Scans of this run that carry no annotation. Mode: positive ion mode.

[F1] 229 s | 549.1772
# m/e;I
318.142;8
317.139;17
286.110;17
285.320;4
285.112;100
267.098;4
244.076;6
201.018;4
189.126;7
189.066;5
137.022;15
126.910;4
121.066;3

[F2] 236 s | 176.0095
# m/e;I
138.973;8
137.000;14
125.010;7
117.005;6
116.004;35
109.932;8
106.998;7
104.945;6
104.012;27
97.993;6
95.009;100
86.992;6
86.002;4
77.001;8

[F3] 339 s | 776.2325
# m/e;I
693.996;18
503.107;10
445.121;46
431.096;7
430.098;16
429.088;56
415.046;8
372.096;12
371.102;72
361.039;9
360.031;14
359.029;45
357.074;8
356.074;42
355.070;96
355.038;12
344.977;7
341.015;21
301.057;9
300.063;20
299.061;100
297.085;20
286.008;8
285.012;37
282.054;12
281.047;19
266.998;14
243.052;8
226.045;17
225.044;52
223.065;37
209.024;7
167.056;30
149.047;27
91.058;33
73.046;29

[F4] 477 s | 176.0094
# m/e;I
146.007;10
125.011;19
118.995;3
117.002;7
116.005;36
104.015;32
96.001;5
95.010;100
86.994;13
86.004;39
77.991;3
76.999;9

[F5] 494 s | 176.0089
# m/e;I
146.005;13
145.977;5
118.941;4
117.004;4
116.006;14
107.989;6
104.014;31
98.981;4
96.012;4
95.999;3
95.010;100
86.994;7
86.004;28
77.987;4

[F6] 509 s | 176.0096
# m/e;I
146.012;10
125.015;3
122.961;6
120.962;5
116.008;25
108.015;9
107.002;11
104.016;34
97.996;11
96.002;21
95.009;100
94.983;5
94.891;4
86.994;16
86.003;35
77.000;10

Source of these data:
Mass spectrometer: Maxis II HD Bruker q-TOF
Study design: A spectral library of natural product standards from the NIH NGC collection, analysed by untargeted LC-MS/MS in positive ionization mode. Each run is a pooled well of pure compounds from a 96-well plate, so there are no experimental groups to compare.
Preparation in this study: Pooled pure compounds per plate column, analysed by LC-ESI-MS/MS on a Maxis II HD Bruker q-TOF in positive mode with one LC method.
Sample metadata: material: 3-methyl-3,4-dihydro-1H-1,4-benzodiazepine-2,5-dione; run type: standard
Data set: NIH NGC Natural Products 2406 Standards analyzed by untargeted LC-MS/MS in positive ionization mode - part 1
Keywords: Natural Products, NIH, Standards, Spectral libraries, Pure compounds
